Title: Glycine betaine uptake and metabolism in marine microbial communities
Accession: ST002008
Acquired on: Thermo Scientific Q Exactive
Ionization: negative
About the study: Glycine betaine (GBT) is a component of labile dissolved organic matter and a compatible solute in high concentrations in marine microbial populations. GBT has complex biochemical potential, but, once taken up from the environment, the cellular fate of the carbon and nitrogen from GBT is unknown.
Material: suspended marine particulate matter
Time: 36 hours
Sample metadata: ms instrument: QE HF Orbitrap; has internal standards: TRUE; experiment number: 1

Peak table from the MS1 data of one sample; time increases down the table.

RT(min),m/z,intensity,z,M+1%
18.98,172.0623,1.5e5,-,-
19.00,166.0616,1.3e5,-,-
19.03,227.9983,2.1e5,-,-
19.03,114.9352,1.8e5,-,-
19.03,146.0239,9.7e4,-,-
19.05,61.0359,3.6e5,-,-
19.06,236.9148,1.3e5,-,-
19.08,138.0188,9.9e4,-,-
19.09,101.0233,1.6e5,-,-
19.09,98.9657,1.3e5,-,-
19.11,150.0299,1.5e5,-,-
19.12,60.9667,4.3e5,-,-
19.12,129.0911,1.0e5,-,-
19.14,210.0591,1.7e5,-,-
19.16,61.0048,3.7e5,-,-
19.17,60.8697,6.1e5,-,-
19.19,100.0393,1.3e5,-,-
19.20,61.0169,3.8e5,-,-
19.23,274.9095,1.4e5,-,-
19.25,337.9065,2.0e5,-,-
19.25,203.9285,1.8e5,-,-
19.25,72.0079,1.4e5,-,-
19.27,112.9981,1.5e5,-,-
19.28,84.0079,1.5e5,-,-
19.28,89.0232,1.2e5,-,-
19.28,94.9631,9.8e4,-,-
19.28,112.0392,9.4e4,-,-
19.30,130.0400,5.9e5,-,-
19.30,150.0664,5.4e5,-,-
19.30,175.0619,5.4e5,-,-
19.30,133.0509,4.8e5,-,-
19.30,149.0459,4.2e5,-,-
19.30,189.0776,3.9e5,-,-
19.30,144.0558,3.8e5,-,-
19.30,186.0780,3.7e5,-,-
19.30,187.0620,3.2e5,-,-
19.30,119.0241,3.2e5,-,-
19.30,177.0775,3.0e5,-,-
19.30,202.0730,2.8e5,-,-
19.30,93.0082,2.8e5,-,-
19.30,173.0461,2.7e5,-,-
19.30,116.0243,2.7e5,-,-
19.30,133.0397,2.4e5,-,-
19.30,227.9949,2.1e5,-,-
19.30,190.0730,1.7e5,-,-
19.30,113.0345,1.6e5,-,-
19.30,110.0430,1.6e5,-,-
19.30,63.9995,1.5e5,-,-
19.30,127.0502,1.3e5,-,-
19.31,190.9744,2.3e5,-,-
19.31,240.9462,1.0e5,-,-
19.33,253.9027,2.2e5,-,-
19.33,165.0186,1.3e5,-,-
19.33,112.9846,1.3e5,-,-
19.33,295.8874,1.2e5,-,-
19.34,129.0911,9.7e4,-,-
19.36,105.9348,1.1e5,-,-
19.37,60.9792,2.6e5,-,-
19.37,133.9841,1.6e5,-,-
19.37,123.9010,1.5e5,-,-
19.39,206.9521,2.9e5,-,-
19.39,61.0270,2.8e5,-,-
19.39,232.9239,1.5e5,-,-
19.39,191.0569,1.3e5,-,-
19.41,203.9285,1.8e5,-,-
19.41,80.0106,1.4e5,-,-
19.42,60.9737,1.8e5,-,-
19.42,61.0090,1.8e5,-,-
19.44,245.9139,1.8e5,-,-
19.44,139.0502,1.4e5,-,-
19.44,266.4108,1.0e5,-,-
19.45,105.0447,6.4e5,-,-
19.45,107.0240,6.0e5,-,-
19.45,124.0506,5.1e5,-,-
19.45,95.0239,4.7e5,-,-
19.45,108.0192,4.6e5,-,-
19.45,65.9972,4.3e5,-,-
19.45,123.0553,4.2e5,-,-
19.45,159.0668,4.1e5,-,-
19.45,111.0553,4.1e5,-,-
19.45,110.0348,4.0e5,-,-
19.45,97.0396,3.7e5,-,-
19.45,121.0397,3.6e5,-,-
19.45,116.0244,2.4e5,-,-
19.45,96.0080,2.3e5,-,-
19.45,108.0556,1.6e5,-,-
19.45,165.0774,1.3e5,-,-
19.45,193.0727,1.2e5,-,-
19.50,265.9104,2.5e5,-,-
19.50,100.0393,1.7e5,-,-
19.50,96.0556,1.4e5,-,-
19.50,98.9656,1.4e5,-,-
19.52,157.0511,4.4e5,-,-
19.52,173.0826,1.6e5,-,-
19.52,274.9097,1.3e5,-,-
19.52,322.9187,1.0e5,-,-
19.53,60.9666,3.4e5,-,-
19.55,63.9995,1.6e5,-,-
19.55,117.0184,1.5e5,-,-
19.55,266.9089,1.5e5,-,-
19.55,256.9467,1.4e5,-,-
19.56,286.8888,2.2e5,-,-
19.58,90.0086,5.6e5,-,-
19.58,187.0619,3.4e5,-,-
19.58,172.0622,3.0e5,-,-
19.58,198.0781,2.8e5,-,-
19.58,146.0350,2.8e5,-,-
19.58,160.0509,2.7e5,-,-
19.58,146.0715,2.6e5,-,-
19.58,61.9984,2.4e5,-,-
19.58,133.0397,2.2e5,-,-
19.58,190.0729,1.7e5,-,-
19.58,191.0570,1.4e5,-,-
19.59,148.9610,5.5e5,-,-
19.59,75.9934,3.8e5,-,-
19.61,61.0169,4.3e5,-,-
19.64,227.9974,2.2e5,-,-
19.66,274.9094,1.4e5,-,-
19.66,88.0028,1.3e5,-,-
19.67,132.9834,5.1e5,-,-
19.67,222.9297,1.5e5,-,-
19.70,61.0269,3.0e5,-,-
19.70,61.0092,1.4e5,-,-
19.72,116.0244,1.2e5,-,-
19.73,60.9567,3.4e5,-,-
19.73,114.9352,1.5e5,-,-
19.75,227.9935,1.7e5,-,-
19.75,123.9010,9.5e4,-,-
19.77,60.8696,5.8e5,-,-
19.77,63.9995,1.4e5,-,-
19.80,315.8836,1.2e5,-,-
19.83,60.8697,7.0e5,-,-
19.83,105.9347,1.0e5,-,-
19.83,146.0352,1.0e5,-,-
19.84,133.9840,1.6e5,-,-
19.84,144.0558,1.6e5,-,-
19.84,112.9980,1.1e5,-,-
19.86,245.9139,1.7e5,-,-
19.86,171.1383,1.4e5,-,-
19.88,256.9467,1.7e5,-,-
19.89,61.0270,3.3e5,-,-
19.89,165.0187,1.4e5,-,-
19.89,338.8965,1.3e5,-,-
19.89,222.9300,1.1e5,-,-
19.91,232.9240,1.5e5,-,-
19.91,87.0188,1.4e5,-,-
19.92,60.9736,1.8e5,-,-
19.92,244.9035,1.5e5,-,-
19.92,198.9556,1.2e5,-,-
19.94,348.8701,1.0e5,-,-
19.94,248.9223,8.4e4,-,-
19.95,236.9149,1.5e5,-,-
19.95,61.0097,1.4e5,-,-
19.97,101.0233,1.8e5,-,-
19.99,110.0349,6.3e5,-,-
19.99,65.9972,5.8e5,-,-
19.99,93.0082,4.9e5,-,-
19.99,99.0189,4.3e5,-,-
19.99,76.9868,3.7e5,-,-
19.99,140.0457,3.2e5,-,-
19.99,96.0080,2.7e5,-,-
19.99,173.0825,2.5e5,-,-
19.99,113.0346,2.2e5,-,-
19.99,138.0299,2.1e5,-,-
19.99,139.0503,2.0e5,-,-
19.99,178.0617,1.9e5,-,-
19.99,123.0189,1.8e5,-,-
19.99,100.0393,1.8e5,-,-
19.99,84.0079,1.6e5,-,-
19.99,228.0889,1.5e5,-,-
19.99,108.0385,1.5e5,-,-
19.99,141.0006,9.4e4,-,-
20.00,61.0168,3.7e5,-,-
20.00,60.9666,3.1e5,-,-
20.03,61.0021,6.6e5,-,-
20.03,84.0192,2.4e5,-,-
20.03,215.0739,2.2e5,-,-
20.03,191.0570,1.3e5,-,-
20.05,249.9703,1.2e5,-,-
20.06,127.0502,1.7e5,-,-
20.06,112.0393,1.2e5,-,-
20.08,76.9902,3.9e5,-,-
20.10,152.0457,2.5e5,-,-
20.10,150.0300,2.0e5,-,-
20.10,200.0936,1.2e5,-,-
20.11,118.0400,6.7e5,-,-
20.11,105.0446,6.5e5,-,-
20.11,157.0512,6.2e5,-,-
20.11,150.0664,5.7e5,-,-
20.11,175.0619,5.0e5,-,-
20.11,133.0510,5.0e5,-,-
20.11,130.0400,4.7e5,-,-
20.11,108.0192,4.6e5,-,-
20.11,121.0396,4.3e5,-,-
20.11,189.0775,4.0e5,-,-
20.11,162.0664,3.8e5,-,-
20.11,111.0189,3.2e5,-,-
20.11,177.0775,3.2e5,-,-
20.11,125.0346,3.1e5,-,-
20.11,190.0730,2.9e5,-,-
20.11,119.0241,2.9e5,-,-
20.11,202.0730,2.8e5,-,-
20.11,173.0460,2.6e5,-,-
20.11,166.0615,2.6e5,-,-
20.11,198.0781,2.2e5,-,-
20.11,96.0556,2.1e5,-,-
20.11,216.0888,2.1e5,-,-
20.11,135.0554,2.0e5,-,-
20.11,94.0287,1.7e5,-,-
20.11,72.0079,1.6e5,-,-
20.11,101.0232,1.5e5,-,-
20.11,205.0728,1.3e5,-,-
20.11,98.0348,1.2e5,-,-
20.11,146.0238,9.5e4,-,-
20.13,86.0236,5.8e5,-,-
20.13,124.0506,5.1e5,-,-
20.13,171.0669,4.8e5,-,-
20.13,159.0668,4.7e5,-,-
20.13,138.0663,3.3e5,-,-
20.13,147.0667,3.3e5,-,-
20.13,164.0458,3.1e5,-,-
20.13,172.0622,3.1e5,-,-
20.13,137.0346,3.0e5,-,-
20.13,160.0509,3.0e5,-,-
20.13,144.0558,2.8e5,-,-
20.13,164.0822,1.4e5,-,-
20.13,174.0666,1.3e5,-,-
20.13,185.0826,1.0e5,-,-
20.14,171.1384,1.5e5,-,-
20.14,304.9205,1.0e5,-,-
20.19,61.0169,3.5e5,-,-
20.24,280.9058,2.3e5,-,-
20.25,90.0086,4.2e5,-,-
20.25,133.0397,2.0e5,-,-
20.25,248.9222,1.3e5,-,-
20.25,133.0591,1.3e5,-,-
20.27,227.9974,2.2e5,-,-
20.28,60.9738,1.3e5,-,-
20.28,141.0005,7.9e4,-,-
20.30,66.0085,5.9e5,-,-
20.30,232.9240,1.2e5,-,-
20.31,264.9000,1.1e5,-,-
20.31,171.1383,1.1e5,-,-
20.31,211.9174,1.1e5,-,-
20.35,274.9094,1.6e5,-,-
20.35,88.0028,1.3e5,-,-
20.35,94.0034,1.0e5,-,-
20.36,315.8841,1.0e5,-,-
20.38,60.8696,6.6e5,-,-
20.38,214.0804,1.7e5,-,-
20.38,165.0186,1.3e5,-,-
20.38,98.9657,8.8e4,-,-
20.39,138.0187,2.0e5,-,-
20.39,72.9919,1.7e5,-,-
20.39,61.0066,1.4e5,-,-
20.39,203.9286,1.3e5,-,-
20.39,314.8816,1.1e5,-,-
20.41,286.8887,1.8e5,-,-
20.41,61.0107,1.6e5,-,-
20.42,129.0912,1.5e5,-,-
20.44,134.9809,1.8e5,-,-
20.46,256.9468,1.3e5,-,-
20.47,227.9936,2.2e5,-,-
20.47,253.9027,1.9e5,-,-
20.47,174.9735,1.3e5,-,-
20.47,112.9846,1.3e5,-,-
20.49,61.0048,2.0e5,-,-
20.53,89.0232,1.5e5,-,-
20.57,148.9610,4.4e5,-,-
20.57,135.0554,1.5e5,-,-
20.57,346.8770,1.2e5,-,-
20.57,295.8876,1.0e5,-,-
20.57,176.0460,9.5e4,-,-
20.58,63.9995,1.8e5,-,-
20.60,61.0271,3.1e5,-,-
20.60,61.0037,2.7e5,-,-
20.60,60.9781,2.4e5,-,-
20.60,257.9213,1.2e5,-,-
20.61,238.9486,2.6e5,-,-
20.61,244.9036,1.8e5,-,-
20.61,108.0385,1.0e5,-,-
20.63,61.0167,3.4e5,-,-
20.63,110.0236,1.2e5,-,-
20.63,105.9348,9.3e4,-,-
20.64,61.0061,2.2e5,-,-
20.66,60.9567,3.0e5,-,-
20.68,157.0117,1.1e5,-,-
20.68,276.9075,1.0e5,-,-
20.69,141.0005,1.3e5,-,-
20.69,87.0188,1.0e5,-,-
20.71,60.9474,4.4e5,-,-
20.71,66.0085,3.1e5,-,-
20.71,61.0270,2.7e5,-,-
20.71,139.0503,1.5e5,-,-
20.71,138.0298,1.2e5,-,-
20.71,101.0345,7.9e4,-,-
20.72,60.9800,6.9e5,-,-
20.72,61.0041,5.0e5,-,-
20.72,264.9001,1.2e5,-,-
20.74,304.9206,1.4e5,-,-
20.74,262.9076,1.4e5,-,-
20.74,190.9743,1.0e5,-,-
20.75,118.0400,5.9e5,-,-
20.75,191.0934,1.5e5,-,-
20.75,133.0591,1.3e5,-,-
20.75,123.9010,1.0e5,-,-
20.77,253.9026,1.2e5,-,-
20.77,328.8793,1.1e5,-,-
20.79,61.1153,1.9e5,-,-
20.80,61.0166,3.4e5,-,-
20.80,143.1068,2.1e5,-,-
20.82,130.0401,5.8e5,-,-
20.82,150.0664,5.8e5,-,-
20.82,157.0511,4.9e5,-,-
20.82,147.0668,3.3e5,-,-
20.82,256.9112,2.6e5,-,-
20.82,173.0461,2.3e5,-,-
20.82,198.0781,2.2e5,-,-
20.82,248.9223,2.0e5,-,-
20.82,150.0301,1.9e5,-,-
20.82,201.0779,1.8e5,-,-
20.82,134.0714,1.5e5,-,-
20.83,107.0240,5.7e5,-,-
20.83,110.0349,5.2e5,-,-
20.83,65.9972,4.9e5,-,-
20.83,108.0192,4.5e5,-,-
20.83,149.0460,4.1e5,-,-
20.83,125.0346,3.8e5,-,-
20.83,186.0780,3.5e5,-,-
20.83,138.0663,3.5e5,-,-
20.83,146.0351,2.8e5,-,-
20.83,172.0622,2.6e5,-,-
20.83,152.0457,2.6e5,-,-
20.83,116.0244,2.5e5,-,-
20.83,84.0191,2.5e5,-,-
20.83,178.0616,2.0e5,-,-
20.83,113.0345,1.8e5,-,-
20.83,140.0456,1.8e5,-,-
20.83,191.0568,1.7e5,-,-
20.83,94.0287,1.6e5,-,-
20.83,236.9149,1.4e5,-,-
20.85,60.9666,5.3e5,-,-
20.88,88.0028,1.5e5,-,-
20.88,171.1384,1.1e5,-,-
20.89,94.9919,4.9e5,-,-
20.89,61.0085,1.6e5,-,-
20.91,165.0187,1.5e5,-,-
20.91,286.9226,1.2e5,-,-
20.91,87.0188,1.2e5,-,-
20.93,227.9966,2.2e5,-,-
20.93,129.0911,1.3e5,-,-
20.93,157.0115,1.3e5,-,-
20.94,107.0240,5.6e5,-,-
20.94,65.9972,5.6e5,-,-
20.94,110.0349,5.5e5,-,-
20.94,108.0192,5.0e5,-,-
20.94,97.0396,4.2e5,-,-
20.94,111.0553,3.9e5,-,-
20.94,76.0028,2.0e5,-,-
20.94,350.8683,1.5e5,-,-
20.96,108.0386,8.2e4,-,-
20.97,309.8934,1.8e5,-,-
20.99,246.9300,3.9e5,-,-
20.99,297.8859,1.8e5,-,-
21.00,110.0430,1.4e5,-,-
21.00,61.0368,1.2e5,-,-
21.02,146.0352,1.7e5,-,-
21.04,60.9667,3.7e5,-,-
21.04,330.8720,9.9e4,-,-
21.05,262.9077,2.1e5,-,-
21.05,398.8702,1.4e5,-,-
21.05,165.0774,7.0e4,-,-
21.07,328.8794,1.9e5,-,-
21.07,72.0079,1.7e5,-,-
21.07,239.9232,1.7e5,-,-
21.08,117.0183,1.5e5,-,-
21.08,293.4065,1.1e5,-,-
21.08,101.0345,9.0e4,-,-
21.10,60.9566,3.6e5,-,-
21.10,61.0050,3.3e5,-,-
21.10,115.0754,3.0e5,-,-
21.10,300.8945,2.8e5,-,-
21.10,362.8757,2.1e5,-,-
21.10,412.8493,1.9e5,-,-
21.10,96.0556,1.2e5,-,-
21.10,114.9352,1.0e5,-,-
21.11,247.9121,3.2e5,-,-
21.11,227.9157,1.6e5,-,-
21.11,112.9846,1.1e5,-,-
21.13,190.0730,1.4e5,-,-
21.15,312.9022,2.6e5,-,-
21.15,91.0209,1.8e5,-,-
21.16,61.0274,2.4e5,-,-
21.16,342.8792,2.1e5,-,-
21.16,365.8839,1.3e5,-,-
21.16,288.8871,1.2e5,-,-
21.16,445.8353,9.8e4,-,-
21.16,98.9656,9.5e4,-,-
21.18,291.8956,2.2e5,-,-
21.18,352.8946,2.1e5,-,-
